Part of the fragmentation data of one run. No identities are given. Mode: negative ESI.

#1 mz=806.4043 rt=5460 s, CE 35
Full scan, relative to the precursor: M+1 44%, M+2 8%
ms2 = [(307.2690,7),(430.0360,7),(461.2804,7),(481.3854,8),(524.5474,8),(554.3503,11),(584.7610,8),(616.1567,6),(628.4239,17),(644.1130,10),(653.2905,22),(661.7288,8),(664.6440,8),(667.1017,10),(687.6888,10),(689.2803,6),(710.5892,17),(728.5347,51),(736.6559,10),(754.2709,17),(758.6735,12),(759.4299,44),(760.4842,43),(762.4750,100),(770.7738,17),(772.5134,11),(788.4368,88),(789.5729,6)]

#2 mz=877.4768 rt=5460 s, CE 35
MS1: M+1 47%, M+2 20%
ms2 = [(420.2082,10),(459.8812,20),(521.6812,21),(547.5916,56),(551.2831,26),(563.3286,9),(602.3857,11),(618.3334,9),(641.0522,18),(645.2461,15),(709.8068,13),(713.1296,11),(723.2702,29),(761.8792,8),(771.4930,24),(781.7662,26),(806.0623,20),(811.3981,28),(813.1199,71),(813.7647,49),(817.4197,26),(831.4228,28),(833.2623,32),(840.7716,29),(841.3801,13),(858.9461,24),(859.5953,100),(860.2297,8)]

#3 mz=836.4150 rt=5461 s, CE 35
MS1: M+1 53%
ms2 = [(339.0751,6),(477.2255,13),(507.4965,7),(539.1147,27),(549.2569,42),(555.3510,28),(575.5253,16),(583.4038,35),(611.4641,29),(616.8790,9),(632.0348,15),(651.5467,19),(675.6450,13),(685.4804,9),(700.2859,8),(704.8875,22),(709.5236,6),(712.9169,12),(749.2501,44),(790.5484,100),(791.5842,80),(792.5461,39),(793.6339,33),(799.5911,10),(800.2202,18),(810.1832,14),(818.8821,23),(819.6082,66)]

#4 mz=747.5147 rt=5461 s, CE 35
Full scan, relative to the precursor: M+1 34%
ms2 = [(281.2689,100),(343.1217,5),(391.4594,11),(417.2255,25),(465.7729,4),(479.0536,4),(481.2764,5),(491.4230,6),(496.2896,2),(505.4679,3),(509.3126,16),(532.0317,7),(561.2564,4),(589.4955,2),(632.4294,6),(641.4026,2),(653.9928,2),(657.5931,5),(663.6965,4),(672.1115,3),(684.3703,4),(690.0656,7),(701.2048,11),(703.3766,7),(714.7233,3),(729.2853,9),(730.1004,2)]

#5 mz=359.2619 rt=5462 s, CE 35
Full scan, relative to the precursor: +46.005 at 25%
ms2 = [(341.3166,100),(343.1878,3)]

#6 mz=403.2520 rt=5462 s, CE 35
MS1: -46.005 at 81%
ms2 = [(152.9907,5),(180.0609,2),(232.1515,3),(247.2504,5),(287.1878,3),(290.3131,3),(311.3701,9),(321.2193,6),(327.1191,4),(329.1053,5),(329.8886,3),(333.1208,5),(339.2441,51),(356.9912,16),(357.6842,3),(359.3718,35),(366.6771,3),(383.0653,2),(385.1315,100),(385.8255,9),(387.4681,29)]

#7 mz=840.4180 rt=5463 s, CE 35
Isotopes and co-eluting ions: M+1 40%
ms2 = [(241.9188,11),(274.3231,28),(306.0868,21),(343.3235,13),(477.3901,6),(547.5814,15),(581.2484,4),(604.5672,8),(605.3203,13),(653.4368,19),(672.0295,47),(698.2979,9),(740.4080,12),(744.6049,58),(762.3964,28),(771.6790,83),(789.6614,7),(792.3100,8),(793.7234,62),(794.7689,47),(796.3237,91),(801.5473,10),(802.9329,14),(803.7288,26),(805.0330,8),(812.7199,7),(821.6603,15),(822.8705,100)]

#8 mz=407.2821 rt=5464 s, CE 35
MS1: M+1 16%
ms2 = [(329.3405,3),(343.3659,7),(389.3694,100)]

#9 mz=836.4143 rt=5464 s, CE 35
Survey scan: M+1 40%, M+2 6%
ms2 = [(491.4113,10),(507.6909,13),(510.0937,26),(564.1749,13),(594.2355,15),(596.5687,22),(619.3233,18),(640.3791,22),(656.5031,12),(674.6004,9),(691.5925,8),(710.4986,8),(727.7288,10),(765.6414,29),(769.3700,15),(778.7343,18),(782.3285,23),(783.1046,10),(790.4896,100),(791.4903,34),(793.7555,24),(800.2883,28),(809.3902,13),(818.2863,16),(819.2142,43),(819.9681,34),(820.8613,10),(822.6049,8)]

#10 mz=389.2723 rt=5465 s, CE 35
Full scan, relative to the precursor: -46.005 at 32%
ms2 = [(343.2569,3),(345.0800,2),(371.3529,100),(372.3870,13),(373.2938,14)]

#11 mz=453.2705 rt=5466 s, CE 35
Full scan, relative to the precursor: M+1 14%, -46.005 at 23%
ms2 = [(407.3629,100),(420.4767,2),(435.0799,7)]

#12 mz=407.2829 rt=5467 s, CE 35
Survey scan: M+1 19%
ms2 = [(329.3661,3),(343.3862,8),(389.3612,100)]

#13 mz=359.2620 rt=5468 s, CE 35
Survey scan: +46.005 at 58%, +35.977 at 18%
ms2 = [(341.3348,100),(343.3835,3)]

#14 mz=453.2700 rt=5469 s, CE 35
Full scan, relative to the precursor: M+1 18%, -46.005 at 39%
ms2 = [(407.3352,100),(435.2359,6)]

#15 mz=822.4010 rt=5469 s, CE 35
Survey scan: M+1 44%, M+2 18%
ms2 = [(484.4948,4),(514.4528,3),(546.5972,3),(571.5512,5),(574.4933,4),(593.9675,3),(604.5665,3),(613.7587,6),(639.2980,3),(646.5958,5),(669.6290,8),(682.9483,4),(708.6200,9),(726.4971,37),(743.9284,9),(744.5837,71),(759.8359,8),(760.4780,21),(762.7303,5),(770.0404,4),(775.8809,7),(778.3915,100),(786.5524,3),(790.5284,9),(803.5848,5),(804.6114,23),(805.5087,3),(806.4651,4)]

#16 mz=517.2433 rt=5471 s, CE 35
ms2 = [(165.0050,4),(189.2172,4),(203.1350,6),(215.1165,3),(265.1884,3),(278.8448,10),(303.0901,6),(349.6620,4),(381.6654,3),(405.4314,14),(427.4680,3),(439.2610,4),(455.4836,5),(457.1859,19),(457.8852,7),(461.3665,3),(463.2661,100),(470.1146,7),(474.4576,10),(475.5385,10),(481.5670,10),(482.3393,8),(495.1124,5),(497.4226,3),(499.1375,22),(499.8071,8),(502.3206,14),(503.5393,12)]

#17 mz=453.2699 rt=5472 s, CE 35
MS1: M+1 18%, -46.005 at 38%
ms2 = [(407.3907,100),(409.3555,2),(435.1927,6)]

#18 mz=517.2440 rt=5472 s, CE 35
ms2 = [(159.0747,17),(264.9917,12),(267.1443,12),(371.3676,13),(389.2716,22),(390.9578,8),(401.4698,7),(412.2969,2),(415.1203,9),(425.0120,6),(427.3472,23),(431.4561,10),(445.3634,22),(458.2382,7),(459.7097,7),(461.3219,3),(463.3395,100),(471.2077,7),(472.3823,15),(473.3967,14),(475.6584,21),(498.2034,6),(499.1995,44),(499.8979,22)]

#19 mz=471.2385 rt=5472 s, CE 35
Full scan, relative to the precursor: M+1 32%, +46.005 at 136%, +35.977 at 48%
ms2 = [(147.0308,4),(176.0386,3),(245.1140,3),(251.3065,4),(273.2007,5),(295.2540,100),(297.2700,6),(305.2530,4),(311.2593,30),(335.3799,4),(342.3891,9),(355.3823,7),(373.4503,11),(385.4539,3),(391.4120,8),(409.3192,33),(412.9043,6),(417.2369,4),(419.3532,3),(424.8880,15),(426.1723,15),(427.3622,46),(429.7225,3),(442.6814,3),(450.5466,4),(452.4554,11),(453.3547,27),(456.3439,4)]

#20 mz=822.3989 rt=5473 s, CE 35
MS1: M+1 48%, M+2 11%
ms2 = [(272.1208,4),(365.2649,8),(416.1758,4),(523.4132,5),(534.5828,7),(542.6517,4),(555.0108,4),(568.8787,11),(574.3809,4),(637.0597,5),(644.2713,5),(646.4896,6),(651.5262,6),(659.4161,9),(660.3748,4),(700.4021,6),(708.3381,6),(726.3710,52),(744.4455,73),(760.3614,18),(762.3493,9),(775.7682,4),(778.4551,100),(786.5538,8),(790.4489,5),(793.3288,7),(803.9691,47),(804.7632,24)]

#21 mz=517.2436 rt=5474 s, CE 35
ms2 = [(159.0940,11),(208.8359,15),(227.1515,12),(235.2232,18),(306.2020,9),(311.2477,14),(343.2778,19),(347.1013,15),(359.2089,12),(371.1236,7),(382.2465,38),(405.3171,26),(411.1280,9),(411.9137,13),(431.4543,16),(449.8804,20),(457.3745,6),(458.4481,12),(462.2594,7),(463.2902,100),(470.9191,58),(473.2243,43),(479.8264,47),(481.3279,11),(487.4719,6),(489.9312,8),(499.5836,73),(500.5370,6)]

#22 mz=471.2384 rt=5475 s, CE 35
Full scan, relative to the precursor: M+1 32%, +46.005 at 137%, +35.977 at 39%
ms2 = [(229.0740,3),(243.1912,4),(249.1663,3),(261.3075,13),(267.1093,4),(269.0055,4),(295.2231,100),(297.0769,3),(305.1612,5),(305.9468,6),(311.1678,45),(324.1260,4),(341.2637,4),(355.3150,6),(365.3812,3),(367.1810,3),(376.0513,4),(391.3574,6),(407.9796,4),(409.3681,40),(425.1260,8),(426.2359,13),(427.3411,21),(433.0684,4),(435.3127,4),(439.1478,5),(452.3005,9),(453.3141,26)]

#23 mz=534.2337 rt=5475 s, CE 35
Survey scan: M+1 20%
ms2 = [(233.8892,5),(246.2035,5),(266.0214,5),(275.9137,6),(309.3132,5),(311.6730,6),(313.3458,6),(328.1521,16),(351.2538,14),(369.3655,14),(371.0104,5),(381.9437,9),(383.8882,7),(397.3398,5),(460.0596,5),(463.5266,8),(474.7078,5),(488.1863,11),(493.4265,5),(496.4644,36),(497.3115,12),(498.2499,100),(499.1724,38),(502.2950,5),(515.4794,54),(516.4708,47),(517.2792,29),(518.3890,5)]

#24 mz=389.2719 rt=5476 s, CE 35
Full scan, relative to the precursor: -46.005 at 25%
ms2 = [(343.2696,5),(371.3460,100),(372.3563,9),(373.3678,12)]

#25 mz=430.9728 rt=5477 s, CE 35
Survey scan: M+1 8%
ms2 = [(168.9487,87),(231.0431,18),(269.1851,4),(280.9940,100),(282.2310,4),(343.3298,2),(386.2154,2),(387.2173,4),(411.1391,4),(412.1961,10),(413.1643,11)]

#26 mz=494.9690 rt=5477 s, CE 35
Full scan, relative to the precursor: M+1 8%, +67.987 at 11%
ms2 = [(255.2410,18),(256.2752,4),(431.0501,100)]

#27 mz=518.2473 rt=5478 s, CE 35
ms2 = [(195.0008,18),(245.1353,9),(264.9891,34),(270.0221,3),(299.3048,3),(323.2646,3),(342.0611,6),(365.3384,4),(434.8652,6),(440.8111,3),(444.1976,4),(446.2840,3),(454.6660,19),(464.4676,49),(472.5485,6),(473.7548,20),(475.3002,78),(482.1525,40),(490.1220,7),(500.3962,66),(501.4359,100),(502.4153,24),(513.2315,10)]

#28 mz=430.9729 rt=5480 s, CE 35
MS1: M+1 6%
ms2 = [(168.9193,87),(181.0076,2),(219.0080,3),(231.0028,4),(269.1882,4),(281.1033,100),(315.3563,2),(322.1743,3),(331.0541,2),(359.1774,2),(385.2467,4),(386.9908,3),(411.0404,2),(412.2921,3),(413.4833,10)]

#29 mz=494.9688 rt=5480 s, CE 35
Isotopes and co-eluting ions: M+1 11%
ms2 = [(255.2883,17),(256.3664,3),(431.0265,100)]

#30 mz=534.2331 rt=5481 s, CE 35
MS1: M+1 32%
ms2 = [(242.8405,49),(244.0130,59),(271.2603,15),(272.9032,13),(281.0875,16),(284.7333,17),(299.1262,12),(313.1681,11),(326.3517,31),(329.1491,11),(420.2426,10),(437.1837,12),(438.8265,27),(448.5463,17),(449.1724,16),(467.2142,16),(469.9993,12),(474.4371,14),(475.2708,27),(477.4141,13),(479.7689,14),(487.3923,22),(488.8578,12),(496.2943,65),(498.2315,100),(515.8627,63),(516.5804,34),(517.4532,43)]

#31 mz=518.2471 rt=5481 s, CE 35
ms2 = [(176.0073,3),(236.1541,3),(261.2663,3),(334.0243,4),(369.2224,3),(378.0249,12),(384.6865,3),(401.1909,3),(430.2126,8),(445.1245,4),(445.9920,2),(463.3484,4),(464.3199,17),(472.3289,9),(475.5354,48),(481.5690,8),(482.4714,13),(488.3351,13),(496.0427,16),(499.4188,7),(500.4206,54),(501.5067,100),(503.4811,31),(511.0116,13)]

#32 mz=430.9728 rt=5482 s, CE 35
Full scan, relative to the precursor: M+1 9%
ms2 = [(169.0374,94),(218.9590,4),(230.9337,11),(269.1051,2),(281.0199,100),(387.0135,4),(413.2985,4),(415.0455,3)]

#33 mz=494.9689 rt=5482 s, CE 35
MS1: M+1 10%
ms2 = [(255.2649,14),(256.3271,2),(431.0694,100)]

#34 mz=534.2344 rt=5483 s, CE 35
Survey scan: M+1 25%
ms2 = [(243.9674,2),(281.0643,6),(282.1697,5),(284.9280,4),(299.1924,3),(300.9037,5),(314.7147,15),(343.1589,5),(372.0119,5),(383.3893,15),(395.1417,22),(410.7858,5),(433.3354,6),(443.8607,8),(447.2050,8),(478.1727,13),(480.4162,6),(488.3763,2),(489.8190,26),(491.1896,25),(496.2042,30),(498.1931,100),(499.3300,27),(515.8668,57),(516.6974,35),(517.4103,10)]

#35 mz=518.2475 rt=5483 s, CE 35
ms2 = [(187.1756,5),(188.1460,7),(220.9526,5),(250.0823,2),(264.9351,16),(295.2195,7),(338.0193,8),(351.1952,7),(399.1988,2),(404.0215,3),(408.1719,2),(412.1383,3),(417.1778,14),(430.2846,8),(471.8810,3),(473.1212,11),(474.1370,9),(475.1334,64),(488.2241,5),(490.3221,4),(499.7326,32),(500.7575,41),(501.4771,100),(503.5216,31)]

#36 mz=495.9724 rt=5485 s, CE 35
ms2 = [(256.3125,20),(431.0213,60),(432.0639,100)]

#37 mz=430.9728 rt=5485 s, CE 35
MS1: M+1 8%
ms2 = [(169.0198,95),(169.9418,7),(219.0143,5),(231.0136,15),(267.9781,2),(269.1284,6),(281.0021,100),(282.1335,13),(344.1780,2),(364.1068,2),(388.2035,76),(396.2701,2),(399.2481,2),(404.1806,2),(413.2141,11),(414.1509,5)]

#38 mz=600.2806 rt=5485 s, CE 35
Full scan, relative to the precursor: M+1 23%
ms2 = [(285.3091,16),(311.1161,8),(341.3649,10),(347.0161,9),(351.0454,10),(388.0799,31),(414.3920,8),(470.4954,11),(485.5325,7),(496.2568,21),(508.5602,7),(520.5064,20),(527.5043,9),(528.3372,34),(533.1368,13),(537.7314,13),(539.3343,24),(553.1440,8),(554.2412,85),(555.6346,16),(557.0674,14),(564.4999,22),(567.4737,14),(572.3821,14),(581.9810,100),(582.7454,35),(585.2576,13),(592.8763,15)]

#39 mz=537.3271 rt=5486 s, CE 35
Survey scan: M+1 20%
ms2 = [(207.0712,9),(243.1948,2),(253.1274,12),(255.2509,42),(274.0985,6),(281.7549,8),(301.8556,3),(318.2753,4),(343.3194,2),(358.0243,4),(369.9614,5),(385.2343,13),(393.0609,8),(445.3969,5),(454.0186,4),(457.2365,6),(465.4808,6),(479.3102,8),(491.2646,100),(492.0943,3),(493.5737,7),(499.5062,6),(511.5709,6),(518.3742,8),(519.5873,7),(521.6389,2)]

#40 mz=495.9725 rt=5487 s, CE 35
ms2 = [(255.2498,9),(431.0417,40),(432.1494,100),(477.4522,5)]

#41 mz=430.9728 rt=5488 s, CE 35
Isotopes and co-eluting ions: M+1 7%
ms2 = [(169.0025,37),(169.9791,3),(219.0961,2),(231.0564,5),(269.1183,4),(281.0715,39),(282.0321,7),(341.0208,3),(356.1611,5),(367.3550,2),(371.2138,3),(388.2056,100),(399.3921,3),(413.1952,5),(414.3389,7),(415.2897,5)]

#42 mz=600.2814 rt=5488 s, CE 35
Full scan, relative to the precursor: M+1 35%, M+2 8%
ms2 = [(199.2129,6),(286.1785,15),(287.3166,9),(301.0219,21),(304.0528,5),(343.1437,15),(348.0756,8),(360.3175,10),(394.1265,10),(412.3813,13),(480.2547,21),(482.2083,19),(489.0999,7),(500.0037,12),(513.9136,12),(525.4650,19),(553.7192,21),(554.8918,45),(556.4611,100),(558.3259,16),(562.5357,6),(563.6028,35),(564.2651,35),(566.2811,8),(581.2966,32),(582.2966,95),(584.8123,5),(592.1031,80)]

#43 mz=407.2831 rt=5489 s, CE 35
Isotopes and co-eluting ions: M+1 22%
ms2 = [(343.3538,8),(389.3677,100)]

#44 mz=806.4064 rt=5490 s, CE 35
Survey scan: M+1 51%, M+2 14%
ms2 = [(306.1122,13),(464.3283,5),(495.3934,9),(558.6827,5),(653.1453,7),(659.3083,6),(674.3378,5),(677.4218,38),(697.4383,6),(716.2991,9),(722.6252,12),(728.2358,35),(742.5616,10),(743.5615,10),(744.4360,12),(748.3600,9),(749.4426,11),(759.5038,82),(760.6021,57),(761.4857,7),(762.3701,100),(770.3641,15),(777.6496,16),(779.9014,15),(787.1041,9),(788.1568,26),(789.0012,24),(800.7454,6)]

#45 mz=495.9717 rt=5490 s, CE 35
ms2 = [(255.2348,6),(256.2838,14),(431.0323,35),(432.1102,100),(477.5063,3)]

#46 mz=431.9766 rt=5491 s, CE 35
ms2 = [(168.9098,100),(170.0645,3),(218.9736,6),(230.9891,14),(269.1078,6),(281.1159,97),(282.1835,14),(331.2216,3),(341.3514,3),(343.0325,3),(355.6777,2),(359.2189,3),(360.4352,3),(375.3287,2),(387.2297,3),(388.3192,77),(392.2203,3),(403.1866,7),(412.4320,2),(413.3249,9),(414.0266,3),(416.9581,2)]

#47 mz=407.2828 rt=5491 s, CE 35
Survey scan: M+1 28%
ms2 = [(329.3257,3),(343.2971,9),(389.3192,100)]

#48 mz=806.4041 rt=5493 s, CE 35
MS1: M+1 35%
ms2 = [(272.1920,8),(305.8055,11),(339.3861,13),(362.3295,10),(387.2520,11),(407.4063,10),(429.9965,10),(448.4260,14),(553.0153,8),(573.5057,21),(580.4337,9),(602.4677,10),(620.0922,8),(662.5996,10),(684.6422,11),(687.1707,9),(710.6450,10),(721.6470,19),(728.4910,59),(736.5579,13),(759.4372,100),(760.3681,52),(761.4314,13),(762.4198,79),(772.7291,22),(778.3056,8),(787.6188,19),(788.5963,61)]

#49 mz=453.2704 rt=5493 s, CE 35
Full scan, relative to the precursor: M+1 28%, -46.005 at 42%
ms2 = [(287.1719,2),(295.2646,3),(407.3597,100),(409.3246,5),(435.1599,10)]

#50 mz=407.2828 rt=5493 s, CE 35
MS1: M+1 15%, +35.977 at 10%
ms2 = [(343.4025,7),(389.3422,100)]

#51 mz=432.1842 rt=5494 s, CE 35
ms2 = [(169.0444,3),(169.9472,3),(281.0541,3),(282.1042,7),(356.2765,3),(387.6736,3),(388.3133,100)]

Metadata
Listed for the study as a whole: Petroselinum crispum, blank sample
Mass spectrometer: LTQ-FT (Thermo Fisher Scientific)
Sample: treatment: cultivation shelf grown; organism: Petroselinum crispum; cultivar: Paramount; tissue: root
Dataset: LC-MS analysis of parsley
